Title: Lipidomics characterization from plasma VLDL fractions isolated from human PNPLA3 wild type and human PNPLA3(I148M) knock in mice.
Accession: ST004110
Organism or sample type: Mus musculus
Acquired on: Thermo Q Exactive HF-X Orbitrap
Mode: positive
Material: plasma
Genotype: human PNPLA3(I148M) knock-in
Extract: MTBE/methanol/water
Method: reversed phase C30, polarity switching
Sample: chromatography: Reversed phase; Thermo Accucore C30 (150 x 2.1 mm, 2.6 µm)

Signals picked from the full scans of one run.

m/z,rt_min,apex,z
297.1667,25.38,8.3e5,-
307.1874,25.38,8.2e5,-
205.1700,25.38,7.9e5,-
283.1874,25.38,7.8e5,-
427.2414,25.38,7.1e5,-
363.2250,25.38,7.1e5,-
351.1769,25.38,7.1e5,-
269.1606,25.38,6.9e5,-
212.1514,25.38,6.5e5,-
309.1667,25.38,6.5e5,-
257.1606,25.38,6.1e5,-
268.1766,25.38,6.0e5,-
455.2357,25.38,5.8e5,-
303.1563,25.38,5.3e5,-
413.2257,25.38,5.3e5,-
269.1971,25.38,5.1e5,-
351.2138,25.38,5.0e5,-
321.1661,25.38,4.9e5,-
323.2187,25.40,1.7e6,-
238.1662,25.40,1.6e6,-
365.2407,25.40,1.4e6,-
240.1454,25.40,1.3e6,-
337.1979,25.40,1.1e6,-
265.2134,25.40,1.0e6,-
293.1717,25.40,1.0e6,-
265.1770,25.40,6.3e5,-
453.2200,25.40,5.8e5,-
209.1761,25.41,4.4e7,1
230.1237,25.41,1.5e6,1
331.2601,25.41,1.2e6,1
249.1546,25.41,7.4e5,-
295.2239,25.41,6.9e5,-
210.1733,25.41,6.7e5,-
283.2127,25.41,6.0e5,-
379.2201,25.41,5.6e5,-
253.1769,25.43,1.1e6,-
319.2237,25.43,5.9e5,-
269.2334,25.43,5.8e5,-
255.1563,25.44,1.2e6,-
295.1875,25.44,1.0e6,-
224.1506,25.44,9.1e5,-
215.1615,25.44,8.8e5,-
269.1718,25.44,8.5e5,-
213.1709,25.44,8.2e5,-
362.1508,25.44,7.9e5,1
211.0927,25.44,6.7e5,-
293.2081,25.44,5.3e5,-
347.2300,25.44,5.1e5,-
243.1563,25.46,2.0e6,1
333.2394,25.46,1.2e6,1
225.1459,25.46,9.6e5,-
281.2334,25.46,6.4e5,-
398.3025,25.46,6.2e5,-
239.1866,25.47,1.2e7,1
255.2178,25.47,3.1e6,1
267.1926,25.47,1.8e6,1
271.1875,25.47,1.0e6,-
235.1916,25.47,5.5e5,-
311.2186,25.47,5.5e5,-
235.1301,25.49,2.0e6,1
297.2031,25.52,1.7e6,-
221.1761,25.52,1.0e6,1
265.2386,25.53,1.2e6,1
203.1503,25.53,1.1e6,1
249.1458,25.53,8.5e5,-
275.1231,25.53,7.7e5,-
335.2551,25.53,7.5e5,1
225.1710,25.55,7.2e7,1
241.2022,25.55,4.8e6,1
257.1719,25.55,1.1e6,-
245.1720,25.56,2.8e6,1
226.1678,25.56,1.1e6,-
227.1865,25.62,1.6e6,-
227.1613,25.62,1.1e6,1
246.1013,25.62,9.4e5,-
251.2230,25.64,9.1e5,1
287.1824,25.70,5.9e5,-
248.1057,25.70,5.1e5,-
227.0702,25.71,2.3e6,-
208.0395,25.72,1.5e6,1
242.0348,25.72,1.4e6,-
226.0121,25.72,1.2e6,-
261.0657,25.72,1.1e6,-
256.0868,25.72,7.0e5,-
201.0084,25.72,5.5e5,-
228.0074,25.72,5.2e5,-
211.1166,25.75,6.3e6,1
218.0714,25.75,6.5e5,-
245.0543,25.80,8.0e5,-
243.1115,25.94,7.6e5,-
223.0701,25.96,1.1e6,-
241.0958,26.03,6.5e5,-
